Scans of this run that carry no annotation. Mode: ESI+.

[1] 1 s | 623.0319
#	M/Z	RA [%]
1	623.0319	100
2	540.0046	90
3	477.9852	37
4	558.0153	30
5	393.9642	21
6	475.9904	19
7	455.9829	17
8	413.9714	13
9	415.9666	13
10	331.9443	11
11	541.0051	10
12	351.9517	8
13	289.9314	6
14	457.9790	5
15	290.9167	4
16	395.9603	4
17	478.9853	4
18	269.9239	4
19	353.9478	4
20	125.9654	4
21	287.9362	4
22	333.9398	4

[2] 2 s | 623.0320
#	M/Z	RA [%]
1	623.0316	100
2	540.0041	86
3	477.9852	36
4	558.0146	29
5	393.9640	20
6	475.9904	19
7	455.9838	19
8	413.9709	13
9	331.9453	12
10	415.9669	12
11	541.0065	10
12	351.9505	8
13	289.9314	7
14	457.9792	6
15	353.9482	5
16	373.9572	5
17	478.9854	4
18	291.9284	4
19	287.9344	4
20	290.9166	4
21	329.9492	4
22	269.9237	4

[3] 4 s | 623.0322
#	M/Z	RA [%]
1	623.0317	100
2	540.0046	88
3	477.9850	33
4	558.0143	30
5	393.9640	22
6	475.9903	20
7	455.9830	17
8	413.9712	13
9	415.9669	12
10	541.0065	10
11	331.9447	10
12	351.9509	8
13	289.9312	7
14	457.9799	5
15	373.9559	5
16	290.9163	5
17	353.9462	4
18	269.9250	4
19	559.0193	4
20	311.9368	4
21	478.9849	4

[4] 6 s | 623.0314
#	M/Z	RA [%]
1	623.0317	100
2	540.0041	92
3	477.9853	34
4	558.0153	29
5	393.9645	22
6	475.9890	21
7	455.9830	19
8	413.9719	12
9	415.9672	12
10	331.9451	10
11	541.0064	10
12	351.9514	8
13	289.9302	7
14	457.9793	7
15	329.9482	5
16	353.9479	5
17	290.9158	5
18	478.9819	4
19	269.9226	4
20	291.9276	4
21	125.9658	4
22	333.9394	4

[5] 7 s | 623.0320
#	M/Z	RA [%]
1	623.0319	100
2	540.0043	93
3	477.9857	36
4	558.0157	31
5	393.9641	22
6	475.9901	21
7	455.9830	19
8	413.9713	15
9	331.9442	13
10	415.9666	13
11	541.0073	10
12	351.9514	8
13	289.9316	7
14	290.9159	5
15	457.9766	5
16	373.9566	4
17	269.9234	4
18	287.9351	4
19	353.9478	4
20	478.9818	4
21	291.9260	4

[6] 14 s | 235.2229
#	M/Z	RA [%]
1	118.0958	100
2	86.0651	52
3	102.0986	31
4	101.0905	14
5	150.0545	7
6	119.0994	5
7	100.0819	5

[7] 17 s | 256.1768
#	M/Z	RA [%]
1	180.1546	100
2	98.0670	80
3	256.1768	75
4	81.0376	59
5	112.0847	31
6	83.0539	16
7	181.1585	12
8	79.0216	8
9	99.0704	5

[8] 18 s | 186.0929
#	M/Z	RA [%]
1	186.0926	100
2	79.0216	23
3	81.0374	17
4	102.0618	14
5	128.0381	14
6	105.0424	14
7	98.0299	14
8	101.0785	13
9	184.0903	10
10	109.0731	9
11	95.0209	8
12	116.0326	7
13	169.0646	7
14	98.9484	7
15	122.0384	7
16	84.0479	7
17	101.9234	7
18	91.0243	6
19	120.0529	6
20	70.0316	6
21	142.0547	6
22	74.0274	5

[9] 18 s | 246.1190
#	M/Z	RA [%]
1	186.0930	100
2	130.0402	20
3	214.0903	19
4	172.0766	15
5	120.0539	14
6	102.0621	12
7	154.0531	10
8	70.0313	9
9	187.0961	9
10	148.0529	8
11	84.9968	8
12	98.0311	7
13	176.0866	5

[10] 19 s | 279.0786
#	M/Z	RA [%]
1	124.0609	100
2	108.0162	67
3	204.0259	48
4	155.9889	39
5	92.0192	31
6	186.0132	25
7	213.0963	21
8	279.0786	10
9	122.0448	10
10	95.0302	7
11	125.0638	6
12	123.0529	5
13	205.0296	4
14	109.0197	4

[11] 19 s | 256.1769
#	M/Z	RA [%]
1	180.1547	100
2	256.1766	79
3	98.0671	76
4	81.0378	51
5	112.0846	25
6	83.0537	21
7	79.0222	12
8	181.1568	12
9	200.1115	11
10	82.0412	7
11	105.0407	6
12	102.0628	5
13	99.0693	5
14	161.0748	4
15	213.0840	4

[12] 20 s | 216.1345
#	M/Z	RA [%]
1	216.1331	100
2	134.0479	86
3	81.0376	32
4	130.0403	26
5	98.0669	22
6	83.0530	19
7	180.1553	19
8	136.0862	19
9	134.0722	19
10	105.0404	13
11	160.0768	10
12	136.0457	10
13	179.0859	9
14	135.0517	9
15	128.0383	9
16	79.0222	8
17	120.0570	7
18	93.0387	7
19	147.0151	6
20	132.0607	6
21	148.0577	6
22	158.0955	6

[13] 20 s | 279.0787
#	M/Z	RA [%]
1	124.0604	100
2	108.0160	63
3	204.0259	53
4	155.9889	51
5	92.0190	40
6	213.0960	20
7	186.0144	19
8	125.0655	12
9	93.0400	11
10	105.0409	10
11	91.0232	9
12	81.0390	9
13	123.0518	9
14	95.0305	9
15	279.0795	8
16	107.0563	8
17	119.0591	7
18	131.0596	7
19	122.0427	6
20	161.0754	6
21	143.0606	6
22	117.0413	6

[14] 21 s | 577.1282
#	M/Z	RA [%]
1	577.1272	100
2	448.1357	47
3	449.1392	11
4	376.0754	9
5	278.0333	6
6	533.1364	6
7	450.1351	3
8	407.0281	3
9	505.0685	3
10	461.0790	2
11	193.0639	2
12	534.1396	2
13	378.0895	2

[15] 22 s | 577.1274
#	M/Z	RA [%]
1	577.1269	100
2	448.1348	56
3	449.1393	13
4	376.0758	10
5	278.0334	9
6	450.1346	5
7	533.1384	4
8	505.0658	4
9	407.0285	4
10	378.0903	3
11	406.1205	3
12	461.0764	2

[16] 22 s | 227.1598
#	M/Z	RA [%]
1	116.0799	100
2	167.0403	28
3	183.0487	22
4	84.0491	19
5	119.0577	18
6	149.0726	15
7	185.0535	14
8	117.0822	13
9	99.0503	12
10	105.0421	12
11	95.0554	9
12	184.0565	9
13	91.0231	9
14	121.0753	9
15	157.0443	9
16	107.0585	9
17	131.0614	8
18	79.0199	7
19	81.0371	7
20	211.0459	7
21	156.0573	6
22	109.0398	6

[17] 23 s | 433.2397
#	M/Z	RA [%]
1	136.0512	100
2	150.0313	58
3	235.0913	45
4	207.0951	42
5	235.1291	37
6	263.1242	23
7	143.0943	21
8	171.0925	21
9	171.1277	17
10	72.0462	15
11	315.1497	14
12	431.2384	14
13	199.1278	13
14	231.0816	12
15	105.0408	12
16	132.0193	11
17	137.0554	10
18	233.0991	10
19	208.0993	9
20	236.1298	8
21	399.2090	8
22	261.1376	7

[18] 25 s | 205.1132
#	M/Z	RA [%]
1	121.0620	100
2	134.0723	24
3	122.0666	21
4	148.0892	13
5	129.0439	9
6	106.0365	8
7	119.0585	8
8	131.0579	8
9	91.0253	7
10	156.0549	7
11	107.0439	6
12	131.0230	6
13	105.0415	6
14	108.0603	6
15	149.0744	5
16	134.0339	5
17	119.8945	5
18	98.9677	4

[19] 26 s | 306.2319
#	M/Z	RA [%]
1	198.1670	100
2	306.2309	85
3	158.1320	35
4	91.0236	17
5	162.0689	15
6	288.2207	14
7	190.1042	12
8	150.0677	11
9	112.0841	11
10	199.1716	11
11	105.0412	8
12	144.0591	5
13	117.0436	5

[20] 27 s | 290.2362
#	M/Z	RA [%]
1	272.2243	100
2	290.2358	46
3	273.2276	18
4	142.1352	11
5	91.0237	7
6	198.1667	6
7	134.0718	5
8	148.0885	5
9	96.0509	4

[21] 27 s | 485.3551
#	M/Z	RA [%]
1	170.1327	100
2	132.0767	69
3	298.1890	26
4	86.0649	22
5	270.1932	12
6	139.0873	12
7	171.1359	11
8	316.2017	8
9	133.0798	7
10	299.1932	5

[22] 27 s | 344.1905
#	M/Z	RA [%]
1	180.1548	100
2	344.1886	91
3	242.1594	83
4	98.0671	51
5	112.0838	46
6	81.0378	27
7	198.1667	20
8	83.0534	10
9	181.1573	9
10	243.1628	9
11	143.0462	7
12	160.0738	6
13	182.1699	6
14	99.0707	5

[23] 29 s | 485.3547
#	M/Z	RA [%]
1	170.1330	100
2	132.0768	83
3	298.1901	27
4	86.0651	22
5	171.1360	13
6	270.1931	10
7	139.0866	10
8	133.0794	7
9	316.2014	6
10	299.1935	6
11	114.0641	4

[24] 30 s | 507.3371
#	M/Z	RA [%]
1	225.0937	100
2	507.3372	77
3	338.1842	42
4	226.0963	14
5	339.1884	8
6	199.0764	6
7	505.3278	5

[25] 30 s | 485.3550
#	M/Z	RA [%]
1	170.1328	100
2	132.0768	85
3	86.0652	29
4	298.1898	24
5	139.0874	11
6	270.1934	10
7	171.1365	10
8	133.0799	6
9	316.1999	5
10	299.1933	5
11	121.0741	4
12	283.2255	4

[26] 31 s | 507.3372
#	M/Z	RA [%]
1	225.0938	100
2	507.3367	89
3	338.1844	48
4	226.0960	11
5	339.1893	10
6	199.0756	4

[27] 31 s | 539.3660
#	M/Z	RA [%]
1	539.3643	100
2	257.1221	57
3	338.1844	32
4	225.0936	31
5	507.3372	28
6	370.2118	20
7	508.3406	8
8	258.1254	7
9	339.1878	6
10	239.1108	5
11	371.2157	4
12	226.0975	3

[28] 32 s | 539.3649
#	M/Z	RA [%]
1	539.3643	100
2	257.1223	66
3	225.0935	37
4	338.1848	35
5	507.3374	28
6	370.2126	22
7	508.3408	10
8	258.1254	9
9	339.1879	7
10	239.1101	6
11	371.2158	5
12	226.0971	4

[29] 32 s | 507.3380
#	M/Z	RA [%]
1	225.0935	100
2	507.3373	87
3	338.1848	46
4	226.0973	13
5	339.1889	10

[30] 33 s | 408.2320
#	M/Z	RA [%]
1	100.0830	100
2	408.2335	12
3	251.1046	11
4	269.1147	11
5	406.2890	8
6	121.0377	8
7	180.1574	7
8	143.0615	7
9	86.0659	6
10	109.0369	6
11	297.1093	6
12	152.9754	6
13	107.0583	6
14	135.0546	6
15	98.0657	5
16	147.0939	5
17	97.0356	5
18	192.0841	5
19	93.0405	5
20	186.0917	4
21	119.0588	4
22	146.0934	4

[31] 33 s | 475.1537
#	M/Z	RA [%]
1	475.1540	100
2	195.0800	12
3	308.1728	6
4	134.0726	5
5	197.0596	4
6	196.0233	4
7	214.0368	3
8	107.0578	2
9	148.0877	2
10	149.0940	1
11	310.1513	1
12	466.1028	1
13	171.9856	1
14	193.0665	1
15	473.2533	1
16	135.0724	1
17	81.0353	1
18	91.0240	1
19	196.0871	1
20	100.0792	1
21	303.1192	1
22	309.1747	1

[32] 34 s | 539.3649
#	M/Z	RA [%]
1	539.3646	100
2	257.1224	64
3	225.0938	39
4	338.1848	38
5	507.3376	30
6	370.2127	20
7	508.3412	10
8	258.1261	8
9	239.1106	8
10	339.1886	7
11	226.0976	5
12	371.2154	4
13	352.2014	3

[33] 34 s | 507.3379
#	M/Z	RA [%]
1	225.0933	100
2	507.3377	78
3	338.1845	46
4	226.0960	12
5	339.1869	8
6	136.0510	5

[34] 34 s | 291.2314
#	M/Z	RA [%]
1	291.2312	100
2	209.1476	30
3	127.0606	9
4	143.0948	8
5	84.0491	6
6	210.1509	4
7	166.1376	4
8	225.1816	2
9	272.2251	2
10	105.0412	2
11	119.0567	1
12	100.0821	1

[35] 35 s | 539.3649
#	M/Z	RA [%]
1	539.3641	100
2	257.1222	79
3	225.0938	51
4	338.1849	43
5	507.3380	32
6	370.2125	19
7	258.1260	10
8	508.3404	10
9	239.1109	10
10	339.1879	8
11	226.0978	6
12	371.2159	4

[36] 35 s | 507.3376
#	M/Z	RA [%]
1	225.0934	100
2	507.3371	77
3	338.1840	42
4	226.0968	11
5	339.1877	7
6	136.0507	6

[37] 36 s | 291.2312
#	M/Z	RA [%]
1	291.2315	100
2	209.1470	29
3	105.0415	18
4	127.0609	9
5	143.0942	8
6	218.1369	6
7	84.0495	6
8	210.1516	4
9	166.1391	4
10	225.1788	3
11	131.0603	2
12	122.0705	2
13	246.1339	2
14	148.0536	2
15	79.0221	2
16	272.2227	2
17	145.0791	1
18	128.0645	1
19	106.0466	1
20	91.0240	1

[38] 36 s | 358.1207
#	M/Z	RA [%]
1	213.0375	100
2	298.0967	72
3	308.0807	61
4	280.0835	49
5	326.0921	49
6	358.1199	45
7	185.0393	27
8	282.0993	23
9	256.0463	18
10	230.0667	17
11	299.0989	14
12	327.0949	13
13	229.0331	13
14	214.0429	13
15	340.1061	13
16	309.0853	13
17	270.0987	11
18	215.0535	11
19	228.0517	9
20	281.0833	8
21	112.0856	7
22	283.1049	7

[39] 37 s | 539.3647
#	M/Z	RA [%]
1	539.3646	100
2	257.1224	83
3	225.0937	57
4	338.1849	47
5	507.3377	33
6	370.2117	22
7	239.1107	11
8	508.3400	11
9	258.1260	10
10	255.1060	9
11	339.1872	9
12	537.3490	9
13	226.0976	7
14	371.2150	5

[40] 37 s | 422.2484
#	M/Z	RA [%]
1	86.0652	100
2	100.0826	50
3	242.1599	32
4	114.0998	32
5	105.0420	19
6	422.2511	17
7	135.0565	15
8	198.1662	14
9	180.1555	14
10	214.0369	12
11	420.3108	12
12	243.1613	11
13	107.0215	9
14	87.0707	9
15	161.1102	9
16	133.0767	8
17	119.0580	7
18	101.0864	7
19	121.0390	7
20	420.2383	6
21	132.0771	6
22	134.0819	6

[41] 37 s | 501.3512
#	M/Z	RA [%]
1	170.1330	100
2	132.0770	70
3	86.0650	21
4	314.1858	19
5	171.1360	11
6	286.1900	10
7	268.1778	10
8	139.0874	8
9	133.0801	6
10	332.1955	5
11	240.1818	4

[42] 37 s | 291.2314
#	M/Z	RA [%]
1	291.2311	100
2	105.0413	42
3	209.1474	31
4	143.0937	11
5	218.1369	10
6	127.0607	9
7	166.1389	6
8	106.0456	5
9	246.1318	5
10	84.0493	4
11	131.0601	4
12	210.1516	4
13	107.0570	4
14	145.0781	4
15	97.0352	3
16	122.0723	3
17	79.0208	3
18	109.0348	3
19	219.1391	3
20	81.0365	3
21	91.0229	3
22	95.0570	2

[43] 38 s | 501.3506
#	M/Z	RA [%]
1	170.1329	100
2	132.0769	74
3	86.0650	27
4	314.1853	18
5	171.1362	12
6	268.1777	12
7	139.0873	9
8	286.1890	8
9	133.0800	5
10	332.1966	5
11	240.1808	4

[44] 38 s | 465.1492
#	M/Z	RA [%]
1	134.0716	100
2	214.0363	52
3	196.0242	40
4	174.0014	31
5	107.0572	15
6	319.1918	14
7	135.0745	11
8	301.1798	6
9	215.0391	6
10	337.2028	5
11	197.0273	5
12	127.9909	4

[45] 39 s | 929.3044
#	M/Z	RA [%]
1	319.1915	100
2	134.0716	87
3	929.3032	33
4	301.1796	32
5	196.0242	22
6	320.1948	18
7	611.1047	17
8	477.3255	14
9	613.1027	13
10	214.0363	11
11	288.1483	8
12	135.0750	8
13	893.3260	8
14	575.1264	7
15	362.0746	7
16	174.0015	5
17	302.1825	5
18	275.1999	5
19	895.3236	4
20	612.1085	4
21	894.3304	4

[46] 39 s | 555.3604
#	M/Z	RA [%]
1	477.3257	100
2	195.0805	53
3	308.1722	40
4	478.3295	27
5	309.1758	9
6	196.0838	6
7	479.3322	4

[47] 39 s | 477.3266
#	M/Z	RA [%]
1	195.0804	100
2	477.3257	60
3	308.1721	48
4	148.0886	11
5	134.0717	10
6	196.0841	10
7	309.1752	7
8	214.0362	5
9	196.0237	5

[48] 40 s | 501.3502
#	M/Z	RA [%]
1	170.1329	100
2	132.0767	81
3	86.0650	31
4	314.1852	18
5	171.1360	15
6	268.1771	12
7	139.0873	10
8	286.1889	8
9	221.0625	6
10	133.0802	6
11	332.1957	5
12	240.1821	5
13	114.0636	4

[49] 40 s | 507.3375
#	M/Z	RA [%]
1	225.0935	100
2	507.3373	80
3	338.1844	45
4	226.0971	11
5	339.1876	9

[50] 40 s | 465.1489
#	M/Z	RA [%]
1	134.0716	100
2	214.0362	55
3	196.0241	47
4	174.0014	28
5	107.0571	19
6	100.0829	13
7	319.1908	11
8	135.0748	9
9	301.1801	6
10	215.0390	6
11	336.2440	6
12	198.1308	5
13	367.0337	5
14	197.0273	4
15	171.9856	4
16	143.0383	4
17	362.0740	4

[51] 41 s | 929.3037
#	M/Z	RA [%]
1	319.1915	100
2	134.0715	95
3	301.1802	34
4	929.3019	33
5	196.0240	24
6	100.0828	22
7	320.1942	19
8	611.1031	14
9	214.0363	14
10	613.1014	13
11	899.3370	12
12	477.3261	9
13	135.0744	8
14	893.3245	8
15	302.1825	8
16	288.1475	7
17	575.1250	7
18	362.0741	7
19	174.0011	6
20	612.1096	5
21	275.1998	5
22	507.3383	5

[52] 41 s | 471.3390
#	M/Z	RA [%]
1	148.0887	100
2	170.1330	72
3	132.0768	46
4	196.0241	40
5	214.0363	36
6	100.0828	29
7	284.1735	28
8	86.0651	28
9	107.0573	15
10	174.0016	13
11	256.1766	12
12	149.0921	11
13	171.1360	10
14	139.0879	7
15	171.9852	6
16	215.0391	5
17	133.0640	5
18	285.1767	5
19	197.0275	4
20	133.0782	4
21	367.0341	4

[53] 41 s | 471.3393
#	M/Z	RA [%]
1	148.0889	100
2	170.1329	61
3	132.0769	40
4	214.0361	39
5	196.0242	37
6	100.0827	32
7	86.0651	26
8	284.1736	23
9	107.0573	15
10	174.0013	13
11	149.0920	12
12	256.1764	10
13	171.1360	8
14	171.9854	7
15	139.0876	5
16	197.0272	5
17	133.0637	5
18	178.0121	4
19	285.1769	4
20	215.0381	4

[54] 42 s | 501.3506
#	M/Z	RA [%]
1	170.1330	100
2	132.0768	73
3	86.0652	26
4	146.0942	17
5	221.0614	15
6	314.1861	15
7	171.1367	13
8	268.1773	9
9	139.0885	8
10	240.1796	6
11	332.1982	6
12	334.1542	5
13	133.0800	5
14	100.0835	5
15	283.2252	5
16	286.1894	4

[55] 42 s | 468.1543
#	M/Z	RA [%]
1	170.1330	100
2	214.0362	94
3	196.0238	82
4	100.0827	81
5	134.0715	77
6	284.1732	64
7	148.0890	49
8	132.0767	47
9	107.0574	32
10	174.0012	28
11	86.0651	25
12	256.1761	22
13	367.0341	18
14	171.9853	13
15	302.1849	13
16	198.1313	11
17	143.0381	9
18	197.0272	9
19	385.0428	8
20	319.1921	8
21	285.1769	7
22	336.2453	7

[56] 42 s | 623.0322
#	M/Z	RA [%]
1	623.0319	100
2	540.0038	91
3	477.9859	35
4	558.0145	27
5	475.9905	21
6	393.9639	19
7	455.9825	18
8	541.0068	12
9	413.9711	12
10	415.9668	11
11	331.9446	10
12	351.9536	7
13	289.9327	6
14	457.9785	6
15	291.9266	4
16	287.9352	4
17	478.9855	4
18	290.9151	4

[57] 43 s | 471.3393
#	M/Z	RA [%]
1	148.0889	100
2	170.1331	52
3	214.0363	38
4	196.0239	38
5	132.0768	35
6	100.0829	30
7	86.0651	25
8	284.1733	21
9	107.0573	16
10	174.0016	13
11	149.0925	10
12	256.1760	9
13	171.1365	7
14	139.0877	6
15	171.9860	5
16	133.0645	5
17	197.0279	4

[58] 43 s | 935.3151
#	M/Z	RA [%]
1	100.0828	100
2	935.3151	44
3	899.3391	38
4	900.3403	18
5	901.3362	17
6	902.3397	6
7	101.0861	5
8	319.1924	4

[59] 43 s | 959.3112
#	M/Z	RA [%]
1	148.0888	100
2	959.3119	75
3	192.0831	42
4	131.0239	25
5	349.2042	23
6	923.3373	23
7	957.2981	21
8	196.0239	18
9	288.1492	14
10	611.1052	12
11	861.2995	11
12	149.0915	10
13	924.3413	10
14	925.3386	9
15	613.1042	9
16	158.0958	9
17	214.0365	8
18	742.1577	7
19	289.1554	7
20	863.2936	7
21	193.0868	7
22	207.0161	7

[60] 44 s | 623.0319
#	M/Z	RA [%]
1	623.0315	100
2	540.0043	88
3	477.9853	32
4	558.0149	28
5	393.9645	18
6	475.9889	17
7	455.9835	16
8	415.9675	12
9	413.9715	12
10	331.9444	11
11	541.0076	10
12	351.9503	7
13	457.9802	6
14	289.9326	5
15	478.9847	4
16	373.9563	4
17	291.9287	4
18	287.9356	4

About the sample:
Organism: Moorena bouillonii
Acquired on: impact HD
Latitude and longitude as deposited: 16.85 N, 112.35 E
Shrimp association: shrimp
Setting: Paracel Islands
Material: cyanobacterial biomass
Extract: dichloromethane-methanol (2:1)
Dataset: Moorena bouillonii extracts
Keywords: Cyanobacterium, Moorena bouillonii
